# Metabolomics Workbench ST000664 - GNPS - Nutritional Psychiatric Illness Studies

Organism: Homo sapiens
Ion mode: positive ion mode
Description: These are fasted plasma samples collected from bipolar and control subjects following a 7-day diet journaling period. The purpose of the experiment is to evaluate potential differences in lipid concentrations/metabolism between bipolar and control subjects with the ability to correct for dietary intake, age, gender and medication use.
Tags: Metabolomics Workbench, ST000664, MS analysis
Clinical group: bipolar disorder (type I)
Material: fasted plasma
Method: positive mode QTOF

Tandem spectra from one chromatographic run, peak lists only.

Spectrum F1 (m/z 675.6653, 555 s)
360.3510,37;638.5753,3;640.6251,100;642.2849,4;658.6374,5;675.6603,11

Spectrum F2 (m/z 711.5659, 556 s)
59.0630,33;411.3463,73;412.3485,100;437.3615,43;438.3631,80;440.3804,10;465.3919,22;466.3966,41;
493.4234,11;494.4262,27;521.4524,12;522.4604,25;524.4758,13;549.4852,12;550.4917,28;577.5200,14;
578.5222,55;711.5639,50

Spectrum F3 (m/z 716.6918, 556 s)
59.0632,67;716.6892,100

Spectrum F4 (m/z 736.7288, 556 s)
155.1428,2;263.2355,4;437.3625,40;439.3770,100;463.3772,11;465.3942,13;491.4081,73;493.4242,20;
519.4402,45;521.4572,5;547.4707,74;549.4878,11;575.5031,16;603.5334,3;701.6072,2;719.6072,6

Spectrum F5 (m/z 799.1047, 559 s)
217.0172,50;393.0315,3;411.0452,100;587.0646,4;605.0739,32;780.7104,2;799.1016,18

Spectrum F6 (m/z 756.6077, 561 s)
100.1119,1;184.0743,1;337.2416,22;355.2511,3;360.3517,1;397.2952,3;416.3186,1;551.5042,1;
633.5618,1;636.5402,1;696.5862,34;756.6048,100

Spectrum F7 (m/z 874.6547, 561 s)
217.0182,46;680.6202,100;815.6100,2;874.6469,91

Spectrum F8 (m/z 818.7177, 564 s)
100.1129,14;184.0732,39;337.2407,7;633.5792,17;648.5627,14;675.5817,20;681.6077,6;696.5737,14;
697.5728,7;698.5899,17;756.5462,11;756.5928,6;757.6108,9;758.6096,72;759.5760,40;760.5795,100;
783.7386,8;801.7564,20

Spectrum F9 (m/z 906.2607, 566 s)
59.0632,1;207.0367,1;221.0856,4;266.9980,1;281.0520,5;295.1019,1;341.0183,6;355.0693,14;
359.0306,1;369.1207,1;400.9922,1;415.0380,2;429.0865,17;489.0473,1;503.1078,2;577.1247,1;
889.2435,1;906.2542,100

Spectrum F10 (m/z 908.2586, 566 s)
59.0639,2;184.0760,2;221.0829,2;281.0520,2;282.0542,1;283.0457,1;341.0140,4;355.0690,4;
356.0681,2;357.0666,4;429.0905,8;430.0946,5;431.0828,7;597.4842,8;599.5035,5;680.6284,1;
848.4747,1;908.2568,100

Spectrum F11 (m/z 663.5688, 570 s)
135.1187,2;147.1185,3;161.1317,3;175.1463,3;179.1419,2;243.2108,4;259.2410,3;277.2156,13;
287.2725,5;295.2266,30;369.3519,100;495.2612,5;607.3849,3;663.5635,60

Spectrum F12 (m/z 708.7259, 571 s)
59.0623,5;59.0692,3;161.1327,3;367.3336,5;369.3503,13;370.3507,4;411.3621,4;593.5181,4;
593.5441,4;632.6383,3;648.5516,4;650.6727,3;654.6329,3;655.5667,2;673.5886,9;689.5848,3;
691.6065,2;708.7297,100

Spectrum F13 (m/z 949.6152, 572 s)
59.0620,2;195.0364,1;253.0840,3;254.0910,2;591.5071,1;755.6052,2;849.6104,2;889.5131,1;
889.5984,1;949.6202,100

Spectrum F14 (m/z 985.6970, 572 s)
59.0622,6;195.0338,1;196.0404,1;429.3770,1;647.5600,2;743.6112,2;881.5921,1;985.6911,100

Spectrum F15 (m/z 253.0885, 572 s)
59.0635,41;88.9379,3;114.9530,3;116.9686,73;134.9787,6;152.9903,2;195.0363,100;253.0886,12

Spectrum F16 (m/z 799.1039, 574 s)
217.0182,60;393.0343,2;411.0472,100;587.0635,7;605.0727,31;799.1017,21

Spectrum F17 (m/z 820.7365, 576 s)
100.1125,9;195.0374,9;196.0419,2;521.4756,3;522.5261,2;523.5267,2;540.5289,1;541.5294,2;
549.4904,2;626.6240,2;680.6078,2;762.5720,1;762.5978,2;762.6284,1;785.7452,1;803.6440,3;
803.7630,24;820.7333,100

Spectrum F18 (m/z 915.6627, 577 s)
116.9693,4;195.0363,100;578.5104,12;602.5217,11;604.5494,11;614.4826,4;614.5054,4;615.4924,21;
616.5026,23;617.5141,8;618.5040,17;647.4903,3;721.4722,7;721.5916,4;857.7133,5;880.7405,9;
898.7164,6;898.7586,45

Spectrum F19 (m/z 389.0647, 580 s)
116.9687,31;134.9788,5;152.9897,3;195.0366,100;371.0548,18;389.0636,7

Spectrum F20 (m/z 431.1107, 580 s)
116.9673,18;134.9788,3;152.9888,2;195.0354,68;237.0839,100;431.1125,13

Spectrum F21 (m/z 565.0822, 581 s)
116.9686,3;195.0366,24;268.9502,3;310.9947,6;329.0062,12;353.0434,3;371.0546,100;565.0803,11

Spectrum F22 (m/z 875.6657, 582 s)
59.0641,4;116.9678,6;134.9778,3;152.9951,2;184.0672,2;195.0370,100;217.0201,3;411.0533,4;
577.5015,2;601.4937,3;602.5175,7;647.5505,7;681.6113,5;681.6439,3;705.6370,4;817.6552,2;
858.7166,5;875.6708,43

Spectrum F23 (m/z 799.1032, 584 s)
217.0177,57;393.0305,3;411.0463,100;587.0638,4;605.0771,28;799.0983,15

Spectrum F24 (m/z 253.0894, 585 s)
59.0640,46;88.9380,3;114.9524,3;116.9692,74;134.9798,6;152.9892,3;195.0378,100;253.0920,10

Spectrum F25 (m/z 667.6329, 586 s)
59.0631,31;325.3168,3;367.3297,3;368.3426,6;369.3520,4;473.2745,1;607.5812,1;609.5814,2;
650.3302,2;650.6307,3;667.6288,100

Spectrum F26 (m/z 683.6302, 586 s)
59.0633,29;147.1174,1;161.1370,1;175.1440,1;273.2682,1;279.2321,1;297.2438,1;298.2515,1;
315.1910,1;339.2990,2;368.3355,3;369.3416,1;369.3560,7;370.3545,17;648.6325,1;665.6308,1;
666.5801,5;683.6249,100

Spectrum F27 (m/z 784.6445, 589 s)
59.0631,3;184.0743,23;409.3500,3;427.3646,2;467.4102,1;483.3858,4;601.4996,1;607.5562,1;
664.5350,1;724.5474,3;725.4977,2;725.5316,1;749.6437,11;767.6890,1;784.6485,100

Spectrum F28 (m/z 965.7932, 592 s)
217.0210,8;429.3719,79;430.3766,5;445.3684,13;488.4404,2;771.6487,100;965.7864,61

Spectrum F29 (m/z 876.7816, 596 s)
100.1134,4;519.4365,4;521.4540,4;547.4688,2;564.4958,2;565.5109,4;573.4836,2;575.5043,5;
577.5141,13;601.5105,6;603.5328,22;801.6910,7;858.8310,3;859.6849,3;859.7666,3;859.8091,3;
874.6890,10;876.7780,100

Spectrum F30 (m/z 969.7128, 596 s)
116.9681,6;195.0367,100;337.2660,3;623.5013,4;624.5098,10;647.5006,6;648.5027,11;649.5234,3;
650.5336,3;824.6683,3;952.7495,3;968.0074,2;969.6983,43

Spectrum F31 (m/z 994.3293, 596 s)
147.0652,1;149.0503,1;207.0318,4;221.0842,18;225.0480,1;239.0967,1;281.0524,4;295.1026,12;
355.0721,2;369.1219,13;412.0427,1;443.1376,2;517.1740,3;673.5172,1;824.6525,1;824.6870,1;
977.2942,2;994.3243,100

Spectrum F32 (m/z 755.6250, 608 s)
59.0637,18;397.3327,2;481.4324,4;482.4208,7;496.4348,2;510.4566,15;510.4749,4;523.4734,4;
524.4730,11;697.5677,2;697.5995,4;720.6843,2;755.6299,100

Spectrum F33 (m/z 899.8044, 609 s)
59.0633,25;575.4948,6;576.5045,9;577.5137,11;578.5097,8;598.4892,17;599.4930,39;600.5015,66;
601.5078,75;602.5161,81;603.5255,46;604.5272,38;605.5327,6;625.5121,7;626.5143,8;864.7433,9;
876.7136,6;882.7507,100

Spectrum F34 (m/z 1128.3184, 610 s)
207.0332,1;221.0855,3;239.0984,1;281.0507,4;295.1044,2;299.0612,1;341.0159,2;355.0709,11;
369.1231,1;415.0365,1;429.0902,10;503.1041,4;577.1242,1;651.1345,2;1068.7607,1;1111.2654,2;
1111.3433,1;1128.3137,100

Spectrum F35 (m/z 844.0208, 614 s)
184.0739,32;252.2678,25;523.4541,28;544.5427,84;545.4678,52;546.5684,22;547.4692,100;549.4922,39;
571.4601,29;571.4849,23;573.4620,41;577.5172,36;599.4904,43;785.5904,23;786.5889,51;825.6862,63;
826.8011,38;827.7173,24

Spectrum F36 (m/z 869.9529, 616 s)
184.0717,33;264.2730,30;313.2684,41;509.4559,70;509.4830,42;535.4527,64;549.4727,71;549.4993,94;
551.5002,43;563.5045,42;572.5745,37;577.5110,100;596.5204,30;599.4747,30;811.5843,40;811.6276,75;
834.7222,36;852.7393,45

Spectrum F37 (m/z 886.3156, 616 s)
264.2689,3;563.4986,5;564.5057,8;575.5011,3;580.8316,10;581.8329,100;582.8350,7;586.5020,3;
587.5958,4;588.5133,4;589.5208,6;590.5228,3;599.5043,4;613.8911,46;614.8990,3;867.8332,19;
868.8347,6;877.7237,19

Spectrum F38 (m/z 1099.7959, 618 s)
116.9704,6;195.0365,93;872.7605,3;878.7408,5;903.7375,3;904.7379,11;904.7682,4;905.7444,72;
1099.7822,100

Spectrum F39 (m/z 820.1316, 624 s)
184.0758,5;252.2766,3;495.4233,6;495.4574,14;520.5330,15;521.4506,49;523.4697,100;547.4760,46;
549.4844,23;549.5077,3;551.4958,18;551.5168,15;575.5060,48;577.5145,6;603.5194,11;785.7147,7;
802.7999,5;803.7379,4

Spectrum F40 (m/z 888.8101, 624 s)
549.4827,37;551.4978,35;575.4972,45;577.5140,37;587.4985,14;588.5060,35;589.5101,70;590.5178,65;
591.5231,100;592.5403,17;593.5403,18;599.4955,11;600.5032,43;601.5087,58;602.5208,34;603.5265,61;
870.8490,36;871.7614,61

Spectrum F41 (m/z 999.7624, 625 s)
100.1123,8;116.9685,4;142.1229,4;143.1173,3;195.0353,100;577.5192,3;601.5104,2;879.7271,4;
939.7350,7;940.7267,2;940.7491,4;957.7310,2;957.7746,2;999.7547,77

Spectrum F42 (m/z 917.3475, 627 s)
610.8932,3;611.8785,21;612.8823,100;613.8892,75;614.8947,13;914.3922,2;917.3397,77

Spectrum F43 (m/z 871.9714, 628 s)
523.4658,17;537.4805,22;572.5765,59;572.6024,23;573.4898,20;574.4932,20;574.5889,43;575.5063,44;
576.5095,19;577.5240,36;598.4712,15;598.5915,15;599.5024,100;600.4899,18;813.6711,18;854.7137,24;
854.8394,20;855.7228,18

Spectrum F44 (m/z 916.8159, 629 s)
59.0640,12;610.8725,4;611.8780,43;612.8840,100;613.8907,58;614.8919,6;916.8092,50

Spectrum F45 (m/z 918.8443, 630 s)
612.8839,10;613.8892,100;614.8939,43;615.8970,3

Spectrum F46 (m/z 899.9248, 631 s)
287.2345,8;537.4842,12;551.5004,12;552.5041,25;576.5040,10;577.5181,48;578.5196,74;599.5019,42;
600.5025,80;601.5161,100;602.5215,84;603.5341,47;604.5341,13;625.5129,17;626.5203,36;627.5358,7;
882.7582,56;883.7656,9

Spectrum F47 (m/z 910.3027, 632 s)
589.5192,1;604.8286,1;604.8484,1;605.8378,16;606.8466,20;607.8518,19;608.8590,15;609.8643,13;
610.8718,9;611.8769,7;612.8858,4;613.8912,2;905.7533,5;910.2991,100

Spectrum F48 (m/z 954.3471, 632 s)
59.0634,6;605.5386,3;606.5515,2;607.5431,1;607.5721,2;628.5341,2;630.5413,1;652.5298,2;
653.5617,3;654.5458,6;654.5782,1;655.5571,2;656.5678,3;760.5924,2;919.8447,3;936.8080,6;
937.8187,1;954.3442,100

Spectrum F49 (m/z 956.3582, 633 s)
59.0635,6;100.1129,2;601.5148,1;631.5555,1;762.5918,1;938.8124,1;952.6691,1;956.3535,100

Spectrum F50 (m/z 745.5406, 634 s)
135.1190,1;147.1154,1;161.1324,1;184.0758,2;201.1622,1;203.1771,1;215.1752,1;233.2306,1;
243.2120,1;317.1790,35;319.1945,1;335.1958,1;369.3528,20;377.1982,5;604.5234,1;630.5568,1;
710.5933,1;745.5443,100

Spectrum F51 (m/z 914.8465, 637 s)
264.2676,8;577.5178,5;589.5158,10;591.5330,30;599.4963,7;601.5163,70;603.5306,14;614.6231,8;
615.5316,100;617.5475,77;627.5330,25;629.5466,8;632.6297,7;634.6487,10;641.5491,9;879.7748,6;
896.8763,52;897.7811,32

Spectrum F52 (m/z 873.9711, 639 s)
574.4880,27;574.5875,34;575.5026,100;576.5034,82;576.6009,15;577.5189,38;578.5209,24;599.5011,42;
600.4996,71;601.5129,49;602.5174,34;815.7033,9;855.7421,51;856.7368,49;856.7667,13;856.8255,17;
856.8596,12;857.7650,9

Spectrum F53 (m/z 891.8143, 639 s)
59.0630,10;591.5303,9;592.5338,17;593.5399,1;603.5331,4;604.5342,9;618.5504,1;873.8820,1;
874.7892,1;888.9398,1;891.8101,100

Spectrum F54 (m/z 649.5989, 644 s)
81.0717,10;149.1322,3;165.1628,3;175.1483,4;189.1640,4;233.2253,3;243.2090,4;257.2250,3;
293.2466,3;301.2866,7;319.2650,3;347.2924,10;355.3349,6;361.3073,50;369.3508,100;373.3080,31;
387.3257,8;537.4673,3

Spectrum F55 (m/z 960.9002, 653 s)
100.1136,5;415.3616,1;441.3723,1;645.5222,3;673.5169,3;737.6428,20;925.7787,1;943.8065,12;
960.8877,100

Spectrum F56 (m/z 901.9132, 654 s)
252.2685,5;577.5125,3;578.5248,9;599.5016,2;600.5028,5;600.6038,3;601.5181,39;602.5176,100;
602.6217,56;603.5328,28;604.5379,46;604.6371,4;627.5329,2;628.5345,6;884.7765,21;884.8724,16;
898.9353,2;901.9111,2

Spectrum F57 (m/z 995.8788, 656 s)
59.0620,3;195.0305,4;370.3561,4;628.5292,4;671.5429,2;722.6060,2;801.6813,8;910.7884,90;
913.7870,3;935.8042,4;937.6335,3;937.8113,13;978.8288,5;995.8723,100

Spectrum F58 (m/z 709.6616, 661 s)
59.0629,41;133.0846,1;700.9340,3;709.6592,100

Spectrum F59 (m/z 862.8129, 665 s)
237.0830,2;547.4591,2;561.5272,4;563.5366,62;565.5538,33;575.5016,8;577.5164,18;589.5530,73;
591.5453,3;591.5714,15;603.5358,8;605.5388,1;617.5908,5;780.5547,3;845.7917,10;862.8073,100

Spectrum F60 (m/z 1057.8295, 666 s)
116.9674,5;195.0361,95;579.5298,11;607.5674,10;1057.8346,100

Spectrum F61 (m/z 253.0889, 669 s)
59.0632,42;88.9365,2;114.9526,3;116.9686,68;134.9791,5;152.9890,2;195.0363,100;253.0889,13

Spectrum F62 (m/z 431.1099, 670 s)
116.9684,16;134.9771,3;195.0362,71;237.0830,100;431.1108,9

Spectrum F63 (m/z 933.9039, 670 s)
547.4719,5;548.4741,5;575.5026,38;576.5059,61;603.5350,30;604.5385,55;606.5560,10;631.5634,10;
632.5687,23;633.5804,49;634.5848,100;635.5958,36;636.5985,73;659.5957,29;660.6004,66;662.6155,9;
688.6298,7;916.8416,8

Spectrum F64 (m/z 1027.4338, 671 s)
633.9222,7;634.9333,100;635.8829,2;635.9495,12;759.0216,5;759.9832,3;760.0186,12;760.0392,3;
902.3207,2;902.3928,2;1027.4323,64

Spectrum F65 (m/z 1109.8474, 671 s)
116.9673,3;195.0359,54;1049.6019,3;1109.8546,100

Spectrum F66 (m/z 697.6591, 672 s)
59.0625,41;147.1177,2;161.1283,3;162.1370,1;189.1681,3;190.1749,3;369.3319,1;369.3549,2;
370.3537,2;397.3801,31;398.3867,66;582.5471,11;638.4461,2;697.6589,100

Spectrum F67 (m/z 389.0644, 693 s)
116.9683,29;134.9791,4;152.9890,2;195.0363,100;371.0543,22;389.0678,8

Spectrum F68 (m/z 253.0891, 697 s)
59.0632,44;88.9374,2;114.9519,2;116.9684,71;134.9785,6;152.9893,3;195.0361,100;253.0883,12

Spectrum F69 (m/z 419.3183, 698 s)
57.0725,7;59.0652,7;71.0872,27;85.1006,9;116.9678,7;127.1506,12;149.0223,100;195.0369,36;
217.0179,15;239.0025,10;268.9943,6;269.0050,6;275.1656,8;293.1740,14;314.9811,20;384.3148,7;
402.2112,6;402.3323,5

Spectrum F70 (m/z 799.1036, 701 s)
217.0179,60;393.0372,3;411.0463,100;587.0636,4;605.0739,30;799.1043,19

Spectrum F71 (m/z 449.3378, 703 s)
59.0631,98;116.9685,9;195.0348,18;196.0405,5;197.0419,5;217.0202,3;232.9882,5;254.0923,2;
255.0919,6;255.1170,2;259.9729,2;362.9444,3;369.2953,2;386.3624,2;388.9801,4;389.1847,3;
391.0649,5;449.3352,100

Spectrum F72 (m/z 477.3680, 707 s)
59.0629,72;133.0889,8;195.0375,36;217.0180,13;237.0863,11;241.1030,10;269.0378,8;283.1765,8;
283.2226,23;314.9856,8;356.9327,13;416.8869,10;416.9863,23;417.0544,32;459.3134,9;459.4537,8;
460.2851,34;477.3667,100

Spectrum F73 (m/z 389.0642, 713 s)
116.9682,27;134.9783,4;152.9889,2;195.0363,100;371.0542,19;389.0630,7

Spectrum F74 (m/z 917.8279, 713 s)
59.0633,7;612.8694,4;612.8863,1;613.8572,2;613.8882,10;614.9008,2;832.5806,4;835.6434,2;
835.6863,1;882.5594,3;900.7695,2;917.8265,100
